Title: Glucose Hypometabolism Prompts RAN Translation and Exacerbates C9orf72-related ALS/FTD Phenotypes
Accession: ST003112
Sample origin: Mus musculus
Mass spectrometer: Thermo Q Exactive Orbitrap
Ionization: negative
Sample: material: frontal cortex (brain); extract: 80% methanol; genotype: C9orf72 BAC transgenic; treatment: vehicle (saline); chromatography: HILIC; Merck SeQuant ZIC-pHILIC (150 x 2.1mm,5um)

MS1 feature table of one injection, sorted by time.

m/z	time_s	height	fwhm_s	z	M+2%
292.891	557	3.3e4	12	-	-
234.921	557	2.8e4	12	-	-
290.088	557	2.4e4	9	-	-
128.040	557	2.3e4	13	-	-
262.955	557	1.9e4	16	-	-
264.087	557	1.8e4	9	-	-
199.097	557	1.8e4	8	-	-
210.931	558	1.8e5	17	-	-
286.912	558	1.3e5	15	-	-
292.946	558	8.0e4	15	-	-
272.883	558	7.9e4	13	-	-
215.837	558	7.4e4	13	-	-
288.909	558	5.8e4	14	-	-
440.947	558	5.2e4	12	-	-
233.924	558	5.2e4	14	-	-
234.976	558	4.6e4	24	-	-
195.906	558	4.5e4	15	-	-
442.962	558	4.4e4	13	-	-
340.924	558	3.4e4	34	-	-
161.035	558	2.0e4	54	-	-
287.911	558	2.0e4	10	-	-
192.911	558	1.8e4	8	-	-
226.801	558	1.8e4	17	-	-
318.932	559	1.7e5	14	-	-
154.947	559	1.6e5	20	-	-
233.978	559	5.9e4	20	-	-
267.072	559	5.5e4	21	-	-
336.898	559	5.1e4	30	-	-
300.870	559	5.0e4	13	-	-
209.934	559	4.5e4	17	-	-
119.040	559	3.7e4	6	-	-
217.836	559	3.2e4	13	-	-
141.023	559	3.1e4	37	-	-
314.930	559	2.7e4	13	-	-
198.008	559	2.3e4	8	-	-
155.009	559	2.0e4	18	-	-
316.739	559	1.9e4	10	-	-
211.931	559	1.8e4	13	-	-
259.130	559	1.8e4	5	-	-
214.968	559	1.8e4	15	-	-
173.957	560	2.2e5	19	-	-
174.954	560	1.4e5	20	-	-
161.009	560	1.2e5	18	-	-
381.031	560	7.5e4	15	-	-
253.093	560	4.6e4	18	-	-
300.921	560	3.7e4	15	-	-
229.997	560	3.7e4	46	-	-
317.002	560	3.3e4	6	-	-
431.104	560	2.5e4	5	-	-
382.995	560	2.3e4	10	-	-
362.969	560	2.1e4	14	-	-
378.847	560	2.0e4	9	-	-
275.054	562	1.6e5	13	-	-
404.938	562	1.3e5	6	-	-
383.046	562	1.0e5	19	-	-
89.002	562	7.1e4	16	-	-
234.999	562	6.0e4	8	-	-
327.960	562	5.2e4	6	-	-
364.984	562	5.0e4	19	-	-
390.981	562	5.0e4	13	-	-
401.057	562	3.9e4	15	-	-
369.993	562	3.3e4	5	-	-
119.030	562	2.8e4	48	-	-
251.041	562	2.8e4	32	-	-
447.971	562	2.5e4	5	-	-
119.000	562	2.5e4	45	-	-
118.014	562	2.0e4	18	-	-
393.080	563	2.4e5	7	1	-
327.012	563	1.7e5	9	-	-
305.081	563	7.3e4	26	-	-
277.051	563	6.0e4	11	-	-
410.098	563	5.2e4	9	-	-
236.953	563	4.1e4	11	-	-
344.038	563	3.9e4	7	-	-
139.007	563	3.2e4	23	-	-
279.098	563	2.8e4	17	-	-
237.950	563	2.7e4	17	-	-
436.113	563	2.6e4	5	-	-
210.034	563	2.1e4	12	-	-
398.119	564	1.3e5	9	-	-
217.083	564	1.2e5	12	-	-
253.009	564	6.5e4	9	-	-
119.039	564	4.1e4	49	-	-
784.149	564	4.0e4	13	-	-
302.000	564	3.7e4	10	-	-
224.803	564	3.3e4	18	-	-
256.020	564	3.1e4	18	-	-
338.004	564	3.0e4	9	-	-
400.098	564	2.3e4	6	-	-
284.268	564	2.2e4	21	-	-
87.045	564	2.1e4	70	-	-
192.066	564	2.1e4	33	-	-
95.980	564	2.0e4	16	-	-
215.056	564	1.9e4	31	-	-
175.072	565	2.3e5	10	-	-
149.045	565	2.0e5	30	-	-
302.073	565	1.2e5	9	-	-
164.039	565	9.7e4	14	-	-
241.094	565	8.4e4	11	-	-
221.066	565	8.0e4	50	-	-
